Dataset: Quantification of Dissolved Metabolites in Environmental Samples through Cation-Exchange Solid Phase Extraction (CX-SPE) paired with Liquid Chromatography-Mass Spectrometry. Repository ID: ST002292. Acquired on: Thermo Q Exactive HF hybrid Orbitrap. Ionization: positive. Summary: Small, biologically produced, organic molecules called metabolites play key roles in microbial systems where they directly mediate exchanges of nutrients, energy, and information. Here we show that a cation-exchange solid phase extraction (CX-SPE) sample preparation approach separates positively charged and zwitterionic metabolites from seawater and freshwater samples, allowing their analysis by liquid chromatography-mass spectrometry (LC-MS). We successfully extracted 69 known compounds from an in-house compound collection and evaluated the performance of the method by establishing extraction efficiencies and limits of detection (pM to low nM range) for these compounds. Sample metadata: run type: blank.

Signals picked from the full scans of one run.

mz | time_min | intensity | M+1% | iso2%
136.087 | 8.32 | 5.0e5 | - | -
127.087 | 8.32 | 4.9e5 | - | -
109.076 | 8.32 | 4.9e5 | 10 | -
144.113 | 8.32 | 4.8e5 | - | -
153.114 | 8.32 | 4.8e5 | - | -
169.109 | 8.32 | 4.4e5 | - | -
150.103 | 8.32 | 3.9e5 | - | -
113.071 | 8.32 | 3.8e5 | - | -
123.067 | 8.32 | 3.7e5 | - | -
165.114 | 8.32 | 3.7e5 | - | -
168.113 | 8.32 | 3.5e5 | - | -
138.103 | 8.32 | 3.5e5 | - | -
163.098 | 8.32 | 3.4e5 | - | -
139.098 | 8.32 | 3.4e5 | - | -
125.071 | 8.32 | 3.3e5 | 11 | -
155.129 | 8.32 | 3.3e5 | - | -
100.087 | 8.32 | 3.2e5 | - | -
149.082 | 8.32 | 3.1e5 | - | -
155.093 | 8.32 | 3.1e5 | - | -
116.082 | 8.32 | 3.0e5 | - | -
89.071 | 8.32 | 2.9e5 | - | -
142.098 | 8.32 | 2.8e5 | - | -
117.103 | 8.32 | 2.7e5 | - | -
99.067 | 8.32 | 2.7e5 | - | -
130.134 | 8.32 | 2.7e5 | - | -
84.056 | 8.32 | 2.7e5 | - | -
128.082 | 8.32 | 2.6e5 | - | -
126.066 | 8.32 | 2.6e5 | - | -
190.109 | 8.32 | 2.6e5 | - | -
156.113 | 8.32 | 2.6e5 | - | -
145.097 | 8.32 | 2.6e5 | - | -
70.066 | 8.32 | 2.5e5 | - | -
178.109 | 8.32 | 2.4e5 | - | -
167.093 | 8.32 | 2.4e5 | - | -
140.118 | 8.32 | 2.4e5 | - | -
164.093 | 8.32 | 2.4e5 | - | -
179.093 | 8.32 | 2.4e5 | - | -
183.124 | 8.32 | 2.3e5 | - | -
88.076 | 8.32 | 2.3e5 | - | -
117.066 | 8.32 | 2.3e5 | - | -
194.104 | 8.32 | 2.3e5 | - | -
217.120 | 8.32 | 2.3e5 | - | -
131.082 | 8.32 | 2.2e5 | - | -
141.077 | 8.32 | 2.2e5 | - | -
166.098 | 8.32 | 2.2e5 | - | -
193.109 | 8.32 | 2.1e5 | - | -
208.119 | 8.32 | 2.1e5 | - | -
152.082 | 8.32 | 2.1e5 | - | -
152.118 | 8.32 | 2.1e5 | - | -
177.114 | 8.32 | 2.0e5 | - | -
220.119 | 8.32 | 2.0e5 | - | -
71.061 | 8.32 | 1.9e5 | - | -
113.083 | 8.32 | 1.9e5 | - | -
139.087 | 8.32 | 1.9e5 | - | -
156.077 | 8.32 | 1.8e5 | - | -
127.098 | 8.32 | 1.8e5 | - | -
170.093 | 8.32 | 1.8e5 | - | -
114.067 | 8.32 | 1.8e5 | - | -
167.129 | 8.32 | 1.8e5 | - | -
96.045 | 8.32 | 1.8e5 | - | -
207.124 | 8.32 | 1.7e5 | - | -
195.124 | 8.32 | 1.7e5 | - | -
148.087 | 8.32 | 1.7e5 | - | -
192.124 | 8.32 | 1.7e5 | - | -
172.108 | 8.32 | 1.7e5 | - | -
138.066 | 8.32 | 1.7e5 | - | -
202.109 | 8.32 | 1.7e5 | - | -
170.129 | 8.32 | 1.7e5 | - | -
157.108 | 8.32 | 1.7e5 | - | -
165.077 | 8.32 | 1.6e5 | - | -
231.134 | 8.32 | 1.6e5 | - | -
158.129 | 8.32 | 1.6e5 | - | -
197.140 | 8.32 | 1.6e5 | - | -
141.102 | 8.32 | 1.6e5 | - | -
143.118 | 8.32 | 1.6e5 | - | -
158.093 | 8.32 | 1.5e5 | - | -
88.087 | 8.32 | 1.5e5 | - | -
154.134 | 8.32 | 1.5e5 | - | -
184.108 | 8.32 | 1.5e5 | - | -
206.104 | 8.32 | 1.4e5 | - | -
157.097 | 8.32 | 1.4e5 | - | -
169.145 | 8.32 | 1.4e5 | - | -
100.051 | 8.32 | 1.4e5 | - | -
204.125 | 8.32 | 1.4e5 | - | -
108.056 | 8.32 | 1.4e5 | - | -
123.092 | 8.32 | 1.3e5 | - | -
194.140 | 8.32 | 1.3e5 | - | -
196.119 | 8.32 | 1.3e5 | - | -
176.093 | 8.32 | 1.3e5 | - | -
182.129 | 8.32 | 1.3e5 | - | -
153.077 | 8.32 | 1.2e5 | - | -
205.109 | 8.32 | 1.2e5 | - | -
445.165 | 8.47 | 1.9e6 | 15 | -
339.621 | 8.47 | 1.9e5 | 29 | -
60.058 | 8.52 | 3.7e5 | - | -
447.159 | 8.60 | 1.4e5 | 21 | -
271.152 | 8.72 | 1.7e5 | - | -
95.024 | 8.74 | 2.0e5 | - | -
155.054 | 8.75 | 1.8e5 | - | -
113.035 | 8.75 | 1.4e5 | - | -
